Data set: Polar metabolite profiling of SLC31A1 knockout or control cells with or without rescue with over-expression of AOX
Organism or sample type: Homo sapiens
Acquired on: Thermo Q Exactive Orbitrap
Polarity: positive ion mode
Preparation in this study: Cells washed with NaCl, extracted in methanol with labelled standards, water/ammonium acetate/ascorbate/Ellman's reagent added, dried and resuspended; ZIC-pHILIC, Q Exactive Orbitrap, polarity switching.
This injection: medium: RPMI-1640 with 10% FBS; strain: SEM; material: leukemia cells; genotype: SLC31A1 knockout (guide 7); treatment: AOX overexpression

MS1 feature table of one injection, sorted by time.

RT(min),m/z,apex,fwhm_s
3.34,167.089,9.7e4,12
3.34,163.133,8.9e4,35
3.34,108.068,8.3e4,40
3.34,524.371,7.2e4,15
3.34,405.139,6.9e4,18
3.34,133.086,6.5e4,7
3.34,228.232,6.5e4,73
3.34,520.332,5.5e4,13
3.37,187.096,3.6e5,20
3.37,176.071,2.6e5,19
3.37,153.066,2.3e5,38
3.37,211.088,1.9e5,16
3.37,264.078,1.8e5,25
3.37,185.103,1.8e5,19
3.37,135.055,1.3e5,28
3.37,154.073,1.2e5,23
3.37,112.039,1.0e5,26
3.37,235.007,1.0e5,13
3.37,214.180,9.3e4,28
3.37,350.059,8.4e4,12
3.37,225.087,8.2e4,15
3.37,791.618,7.3e4,15
3.39,229.082,4.0e5,35
3.39,174.076,3.3e5,25
3.39,95.060,2.1e5,20
3.39,166.042,1.6e5,18
3.39,185.026,1.5e5,12
3.39,476.305,1.1e5,19
3.39,176.092,1.1e5,63
3.39,814.682,7.9e4,18
3.39,298.111,7.9e4,16
3.39,227.066,7.7e4,37
3.39,174.103,7.7e4,23
3.39,252.098,6.9e4,13
3.39,431.092,6.7e4,18
3.39,79.029,6.5e4,10
3.39,103.058,5.9e4,12
3.42,420.317,7.6e4,78
3.42,237.170,7.2e4,35
3.44,358.367,7.4e4,38
3.47,388.253,1.6e5,18
3.47,170.092,8.5e4,18
3.47,160.061,6.0e4,13
3.49,152.082,9.7e4,35
3.49,341.043,8.2e4,44
3.49,238.119,6.2e4,35
3.49,100.063,5.0e4,10
3.51,243.061,1.9e5,48
3.51,270.061,9.2e4,35
3.51,309.126,8.1e4,16
3.51,258.061,7.6e4,65
3.51,178.050,7.1e4,28
3.51,187.079,6.6e4,35
3.51,84.508,5.6e4,16
3.54,151.087,3.6e5,63
3.54,382.069,1.1e5,60
3.54,460.069,9.9e4,18
3.54,432.278,9.7e4,18
3.54,283.174,9.2e4,19
3.54,324.118,5.8e4,12
3.54,445.728,4.8e4,26
3.54,280.100,4.8e4,10
3.54,245.194,4.2e4,9
3.54,310.110,4.2e4,9
3.56,193.163,6.8e4,12
3.56,446.227,6.4e4,23
3.56,198.185,6.1e4,12
3.56,277.081,5.6e4,22
3.56,111.493,5.6e4,41
3.56,251.047,4.5e4,18
3.59,229.118,2.5e5,26
3.59,256.175,1.3e5,22
3.59,154.050,1.1e5,34
3.59,295.092,8.3e4,44
3.59,239.086,7.6e4,9
3.59,272.088,7.3e4,15
3.59,297.127,6.6e4,28
3.61,261.087,6.3e4,22
3.61,206.092,5.7e4,28
3.61,333.155,4.8e4,18
3.61,422.976,4.6e4,22
3.64,150.112,6.6e4,13
3.64,240.152,5.5e4,9
3.64,196.097,5.2e4,10
3.64,371.314,4.8e4,29
3.66,230.066,4.1e5,38
3.66,268.104,1.5e5,21
3.66,283.092,5.6e4,35
3.69,215.066,1.3e5,47
3.69,187.054,5.2e4,79
3.69,133.086,4.5e4,26
3.69,220.081,4.1e4,13
3.69,521.097,3.3e4,12
3.71,257.091,2.7e5,47
3.71,446.009,1.9e5,35
3.71,449.968,1.9e5,40
3.71,226.119,1.6e5,32
3.71,257.059,1.2e5,54
3.71,90.108,9.6e4,12
3.71,179.081,9.2e4,29
